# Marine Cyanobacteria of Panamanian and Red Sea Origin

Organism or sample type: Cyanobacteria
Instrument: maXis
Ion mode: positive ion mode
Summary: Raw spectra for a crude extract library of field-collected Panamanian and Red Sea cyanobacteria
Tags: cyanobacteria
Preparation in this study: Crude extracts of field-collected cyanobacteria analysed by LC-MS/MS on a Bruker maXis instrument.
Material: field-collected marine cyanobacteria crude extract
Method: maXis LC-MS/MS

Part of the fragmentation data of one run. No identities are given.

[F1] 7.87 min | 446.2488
STRONG (>15%)	444.306,446.242
WEAK (<15%)	98.059,126.060,143.088,234.017,304.217,319.224,320.231,411.315

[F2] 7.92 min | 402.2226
STRONG (>15%)	131.084,139.111,189.125,215.121,326.217,355.175,368.231,380.292,399.253,400.250

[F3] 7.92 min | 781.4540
STRONG (>15%)	402.216,403.222,404.215
WEAK (<15%)	249.117,375.247,405.214,406.227,592.856,778.433,778.496

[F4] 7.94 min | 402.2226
STRONG (>15%)	402.217
WEAK (<15%)	109.098,159.116,215.120,227.098,232.145,337.227,368.238,399.252,400.257

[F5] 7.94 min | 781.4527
STRONG (>15%)	402.217,403.220,404.218
WEAK (<15%)	251.102,341.201,375.261,399.240,405.221,406.227,434.287

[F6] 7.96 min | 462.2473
STRONG (>15%)	460.261,462.241
WEAK (<15%)	112.050,165.092,223.112,362.180,363.186,364.183,447.268,459.319

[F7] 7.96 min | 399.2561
STRONG (>15%)	111.077,119.085,155.115,206.156,271.153,380.233,381.239,382.229,383.184,397.220

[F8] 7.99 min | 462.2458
STRONG (>15%)	460.258,462.239
WEAK (<15%)	121.100,136.936,276.206,337.164,341.181,381.303,437.184,459.301

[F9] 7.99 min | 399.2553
STRONG (>15%)	171.114,206.154,380.232,382.230,399.251
WEAK (<15%)	109.100,147.117,189.129,225.105,242.132

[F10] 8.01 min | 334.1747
STRONG (>15%)	334.171
WEAK (<15%)	91.055,93.068,95.085,109.102,293.170,298.192,307.703,319.223,332.260

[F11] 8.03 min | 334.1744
STRONG (>15%)	334.172
WEAK (<15%)	98.954,109.108,136.081,205.129,287.127,293.172,298.190,315.256,332.327

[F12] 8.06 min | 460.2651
STRONG (>15%)	362.184,460.259
WEAK (<15%)	121.066,135.081,258.128,341.176,363.188,364.183,381.290,428.273

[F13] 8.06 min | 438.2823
STRONG (>15%)	137.097,284.180,408.232,420.267,421.269,422.263,438.276
WEAK (<15%)	109.101,154.124,231.174

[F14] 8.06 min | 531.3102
STRONG (>15%)	140.070,279.191,531.303
WEAK (<15%)	165.066,173.096,275.095,279.159,280.194,379.754,386.179

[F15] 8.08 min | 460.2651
STRONG (>15%)	127.034,277.218,341.178,342.183,362.185,363.187,364.186,381.302,415.219,416.900

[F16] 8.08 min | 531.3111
STRONG (>15%)	531.305
WEAK (<15%)	131.086,140.072,181.102,215.106,247.066,253.120,279.193,299.094,377.185

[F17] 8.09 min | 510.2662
STRONG (>15%)	364.255,396.276,450.240,507.329,508.334,510.261
WEAK (<15%)	130.093,193.128,452.237,495.394

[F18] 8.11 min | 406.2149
STRONG (>15%)	139.112,215.120,217.120,232.145,368.235,369.236,370.233,404.213,406.210
WEAK (<15%)	109.100

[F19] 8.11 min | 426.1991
STRONG (>15%)	424.241,426.195
WEAK (<15%)	98.060,131.087,187.119,197.135,208.136,344.226,398.271,423.247

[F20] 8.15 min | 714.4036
STRONG (>15%)	180.105,184.135,212.129,310.161,373.217,395.195,427.220,682.366,683.368
WEAK (<15%)	684.371

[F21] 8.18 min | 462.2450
STRONG (>15%)	163.120,220.182,316.221,359.189,362.181,364.191,423.987,426.262,443.255,460.257

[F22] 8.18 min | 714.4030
STRONG (>15%)	682.368,714.393
WEAK (<15%)	212.126,310.162,395.194,396.200,427.221,541.289,683.367,684.368

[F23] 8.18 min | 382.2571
STRONG (>15%)	107.087,123.119,153.047,163.120,167.142,265.195,283.197,339.216,346.270,364.241

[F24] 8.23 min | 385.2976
STRONG (>15%)	385.292
WEAK (<15%)	105.069,173.127,174.086,184.169,294.146,303.227,312.208,327.059,383.270

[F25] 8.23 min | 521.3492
STRONG (>15%)	521.341
WEAK (<15%)	107.084,175.145,212.062,212.114,244.164,339.113,350.271,506.405,519.334

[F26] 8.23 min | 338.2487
STRONG (>15%)	126.068,151.094,196.097,207.110,242.245,253.227,319.281,336.234

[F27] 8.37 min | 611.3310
STRONG (>15%)	509.251,569.275,570.276
WEAK (<15%)	481.220,510.255,541.278,551.301,568.263,571.277,609.392

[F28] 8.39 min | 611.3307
STRONG (>15%)	569.277,570.279,611.322
WEAK (<15%)	509.252,510.262,538.251,541.283,551.261,571.279,609.392

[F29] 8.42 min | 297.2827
STRONG (>15%)	297.279
WEAK (<15%)	135.080,181.080,181.161,222.126,263.246,281.196,295.155

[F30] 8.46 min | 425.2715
STRONG (>15%)	98.059,425.266
WEAK (<15%)	109.099,126.056,129.043,145.104,248.164,396.311,408.344,423.365

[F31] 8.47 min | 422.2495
STRONG (>15%)	98.059,126.061,143.111,175.184,199.154,341.251,345.232,348.196,388.166,405.271

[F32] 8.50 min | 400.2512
STRONG (>15%)	121.070,145.099,147.114,159.116,215.177,269.224,293.228,311.235,398.303,400.252

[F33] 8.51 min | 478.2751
STRONG (>15%)	434.280,435.283,436.278,478.269
WEAK (<15%)	208.090,321.273,348.229,437.292,475.038,476.044

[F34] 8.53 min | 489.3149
STRONG (>15%)	448.294,489.310
WEAK (<15%)	292.121,297.281,308.157,317.144,334.264,367.197,449.306,487.357

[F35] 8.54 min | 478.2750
STRONG (>15%)	434.279,435.282,436.279
WEAK (<15%)	199.115,321.277,334.268,347.218,348.229,437.280,476.043

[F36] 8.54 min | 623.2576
STRONG (>15%)	311.253,337.272,547.231,623.250
WEAK (<15%)	267.111,489.195,503.210,549.217,563.225,564.224

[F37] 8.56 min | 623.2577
STRONG (>15%)	547.242,563.230,623.250
WEAK (<15%)	311.258,337.274,422.263,491.213,501.231,502.225,564.231

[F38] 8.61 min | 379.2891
STRONG (>15%)	126.057,147.115,171.118,203.181,269.227,287.237,288.239,379.285
WEAK (<15%)	175.144,259.239

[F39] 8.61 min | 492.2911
STRONG (>15%)	448.294,449.302,450.292,492.285
WEAK (<15%)	248.194,287.194,322.190,345.190,440.286,489.308

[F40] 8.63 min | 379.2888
STRONG (>15%)	98.061,126.054,161.091,171.113,199.150,269.225,287.237,288.238,361.273,379.285

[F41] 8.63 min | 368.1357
STRONG (>15%)	368.130
WEAK (<15%)	176.107,185.132,194.114,212.128,221.123,223.144,308.037,365.252,365.755

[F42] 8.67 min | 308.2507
STRONG (>15%)	289.272,308.247
WEAK (<15%)	147.115,247.081,271.262,289.199

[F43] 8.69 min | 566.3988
STRONG (>15%)	98.062,221.120,338.285,367.196,368.192,422.255,422.758,505.415,506.414,564.305

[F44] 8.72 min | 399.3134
STRONG (>15%)	119.085,130.997,143.085,145.100,181.133,221.117,269.220,367.190,379.304,397.242

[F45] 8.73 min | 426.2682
STRONG (>15%)	126.054,426.263
WEAK (<15%)	98.059,119.081,127.056,137.095,148.036,337.209,409.303,423.346

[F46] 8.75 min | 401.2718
STRONG (>15%)	401.267
WEAK (<15%)	107.086,126.055,144.066,173.130,302.212,361.195,398.758,399.265,399.313

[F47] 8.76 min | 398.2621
STRONG (>15%)	201.163,287.239,288.238,343.194,398.257
WEAK (<15%)	139.084,172.102,175.141,379.292,380.295

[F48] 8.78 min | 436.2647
STRONG (>15%)	436.259
WEAK (<15%)	78.023,133.107,189.072,235.162,240.123,261.183,263.160,401.316,403.300

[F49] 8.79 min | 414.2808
STRONG (>15%)	130.042,131.025,382.250,383.252,384.248,398.320
WEAK (<15%)	132.036,133.102,148.050,397.313

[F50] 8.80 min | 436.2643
STRONG (>15%)	436.260
WEAK (<15%)	90.085,126.054,197.134,203.176,242.115,285.147,294.108,403.299,416.295

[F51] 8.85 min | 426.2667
STRONG (>15%)	126.055,148.037,301.216,426.262
WEAK (<15%)	98.061,127.056,189.096,285.186,301.179,409.309

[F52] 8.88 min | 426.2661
STRONG (>15%)	98.060,126.055,148.038,426.260
WEAK (<15%)	99.063,119.086,127.057,301.214,409.315,410.279

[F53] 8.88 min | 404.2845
STRONG (>15%)	98.059,126.055
WEAK (<15%)	127.062,145.100,161.133,173.131,286.178,295.255,302.207,313.254

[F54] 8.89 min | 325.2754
STRONG (>15%)	325.271
WEAK (<15%)	107.088,131.007,177.119,180.123,197.092,282.199,322.259,322.761,323.252

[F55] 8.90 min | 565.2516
STRONG (>15%)	474.201,475.212,547.231,565.245
WEAK (<15%)	277.129,436.227,503.294,548.233,549.229,563.361

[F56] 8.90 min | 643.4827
STRONG (>15%)	338.273,641.400,643.475
WEAK (<15%)	325.279,326.275,328.774,358.231,447.823,595.218,641.270

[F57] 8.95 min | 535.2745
STRONG (>15%)	203.000,237.139,247.059,393.253,422.242,434.276,496.279,517.242,518.232,533.351

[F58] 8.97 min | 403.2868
STRONG (>15%)	98.060,126.055,127.057
WEAK (<15%)	99.065,110.060,121.104,144.065,147.113,277.215,386.264

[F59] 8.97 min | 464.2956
STRONG (>15%)	464.290
WEAK (<15%)	133.099,165.046,184.099,223.062,226.138,341.162,432.229,447.265,462.293

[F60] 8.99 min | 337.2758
STRONG (>15%)	169.038,170.996,197.085,334.264,334.762,335.183,335.228,335.270

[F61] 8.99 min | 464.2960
STRONG (>15%)	98.070,105.072,133.098,137.071,144.045,184.099,337.266,445.364,462.288,462.322

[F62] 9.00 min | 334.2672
STRONG (>15%)	112.992,131.001,151.095,195.134,240.265,241.075,291.100,297.218,314.173,332.330

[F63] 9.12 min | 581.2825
STRONG (>15%)	235.159,251.098,325.271,326.277,464.218,477.225,542.362,548.244,563.264,579.399

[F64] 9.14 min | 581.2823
STRONG (>15%)	325.273,477.224,581.275
WEAK (<15%)	315.224,326.283,476.218,478.238,535.259,563.270,579.247

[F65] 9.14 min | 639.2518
STRONG (>15%)	337.275,636.405,637.388,639.244
WEAK (<15%)	325.276,480.210,520.201,521.229,537.211,621.230

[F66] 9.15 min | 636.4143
STRONG (>15%)	269.135,337.274,366.188,490.208,533.214,537.212,579.221,580.228,621.229,633.436

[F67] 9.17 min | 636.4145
STRONG (>15%)	337.273,366.191,636.410
WEAK (<15%)	269.133,296.209,313.162,328.263,338.281,454.190,561.210

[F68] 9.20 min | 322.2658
STRONG (>15%)	135.014,171.118,189.136,198.139,279.243,285.215,303.233,303.290,322.263
WEAK (<15%)	256.264

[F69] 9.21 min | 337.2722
STRONG (>15%)	150.091,224.129
WEAK (<15%)	131.005,195.094,196.091,225.131,278.237,285.203,299.253,307.326

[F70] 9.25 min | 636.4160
STRONG (>15%)	269.138,366.188,636.409
WEAK (<15%)	163.110,176.068,311.159,337.269,367.194,408.266,634.396

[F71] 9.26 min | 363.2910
STRONG (>15%)	363.287
WEAK (<15%)	155.089,191.183,322.254,341.762,345.190,361.236,361.272

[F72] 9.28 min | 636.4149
STRONG (>15%)	269.136,366.189,636.408
WEAK (<15%)	176.067,311.221,367.191,408.271,409.276,561.245,579.343

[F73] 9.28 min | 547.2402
STRONG (>15%)	476.220,486.209,501.233,529.223,530.227,531.240,547.236
WEAK (<15%)	519.241,521.251,532.227

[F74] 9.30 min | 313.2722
STRONG (>15%)	311.295,313.271
WEAK (<15%)	109.100,159.085,294.280,295.237

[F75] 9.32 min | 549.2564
STRONG (>15%)	476.223,531.240,549.251
WEAK (<15%)	477.228,478.229,505.260,521.255,522.261,532.241,547.236

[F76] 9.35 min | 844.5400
STRONG (>15%)	109.101,127.111,440.299,465.299,469.301,619.396,844.537
WEAK (<15%)	212.127,268.186,481.297

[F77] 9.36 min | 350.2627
STRONG (>15%)	112.033,131.005,223.048,239.240,313.199,313.273,314.277,331.281,334.307,340.191

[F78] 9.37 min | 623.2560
STRONG (>15%)	547.231,623.249
WEAK (<15%)	489.187,501.229,531.201,532.201,549.215,563.228,564.237,620.434

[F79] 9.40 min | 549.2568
STRONG (>15%)	549.250
WEAK (<15%)	436.225,462.234,476.218,477.227,520.208,521.253,522.254,531.237,532.239

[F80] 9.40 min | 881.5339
STRONG (>15%)	881.525
WEAK (<15%)	429.241,461.242,538.319,547.821,634.156,668.797,696.412,697.430,809.506

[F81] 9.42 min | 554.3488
STRONG (>15%)	493.299,551.257,552.344,554.342
WEAK (<15%)	215.083,270.279,275.139,279.152,510.295,511.297

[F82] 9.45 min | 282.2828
STRONG (>15%)	247.241,265.253,282.280
WEAK (<15%)	128.103,149.135,195.175,212.200,226.215,248.248,266.257

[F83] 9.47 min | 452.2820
STRONG (>15%)	148.038,327.228,452.278
WEAK (<15%)	98.060,126.052,149.042,328.236,419.260,450.299,450.328

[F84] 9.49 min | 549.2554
STRONG (>15%)	270.280,282.280,476.217,477.226,549.249
WEAK (<15%)	271.280,283.285,448.216,478.235,493.306

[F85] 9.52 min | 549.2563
STRONG (>15%)	476.221,477.229,549.251
WEAK (<15%)	270.280,282.277,448.227,449.233,478.231,521.255,522.259

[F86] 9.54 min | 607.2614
STRONG (>15%)	547.233,607.254
WEAK (<15%)	144.092,231.136,258.173,340.279,475.212,548.236,549.373,591.294

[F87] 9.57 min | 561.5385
STRONG (>15%)	292.260,293.264
WEAK (<15%)	200.106,282.274,333.285,464.220,491.242,547.232,559.367,559.386

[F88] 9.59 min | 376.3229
STRONG (>15%)	376.318
WEAK (<15%)	104.063,105.072,121.062,126.057,139.087,203.019,262.167,265.254,339.218

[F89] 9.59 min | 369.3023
STRONG (>15%)	270.279,271.285,369.298
WEAK (<15%)	99.057,100.075,102.088,126.056,272.287,310.270,367.279

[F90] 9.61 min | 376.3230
STRONG (>15%)	121.062,376.318
WEAK (<15%)	125.062,138.089,173.143,207.112,235.159,256.254,293.211,338.217

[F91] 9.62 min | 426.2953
STRONG (>15%)	98.059,126.065,148.037,149.038,184.003,241.195,303.227,416.693,424.281,426.292

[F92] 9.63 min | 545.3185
STRONG (>15%)	142.087,228.056,340.224,368.239,399.208,475.248,476.218,477.231,521.254,528.445

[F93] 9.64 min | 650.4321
STRONG (>15%)	283.153,380.204,650.424
WEAK (<15%)	176.069,284.155,381.209,390.260,408.272,409.277,522.340

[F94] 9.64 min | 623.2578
STRONG (>15%)	564.349,605.240,621.393,623.250
WEAK (<15%)	490.193,492.198,532.199,533.207,563.354,577.245

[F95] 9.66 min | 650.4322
STRONG (>15%)	283.152,380.205,650.423
WEAK (<15%)	176.067,284.153,311.219,381.209,408.271,522.338,523.341

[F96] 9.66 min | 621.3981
STRONG (>15%)	563.351,564.346,621.390
WEAK (<15%)	201.166,325.167,471.281,503.211,561.340,565.364,619.396

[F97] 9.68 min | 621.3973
STRONG (>15%)	563.353,564.351,621.391
WEAK (<15%)	233.178,322.247,471.284,564.243,605.428,619.374,619.434

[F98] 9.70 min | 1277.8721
STRONG (>15%)	650.423,651.427
WEAK (<15%)	617.207,621.369,648.342,648.399,650.567,652.428,653.435,654.435

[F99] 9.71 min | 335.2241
STRONG (>15%)	168.026,335.220
WEAK (<15%)	135.118,161.130,168.000,235.116,272.907,332.328,333.152,333.694

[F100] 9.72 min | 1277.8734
STRONG (>15%)	650.423,651.426
WEAK (<15%)	199.086,621.382,635.358,648.415,652.431,679.418,681.427,1277.857
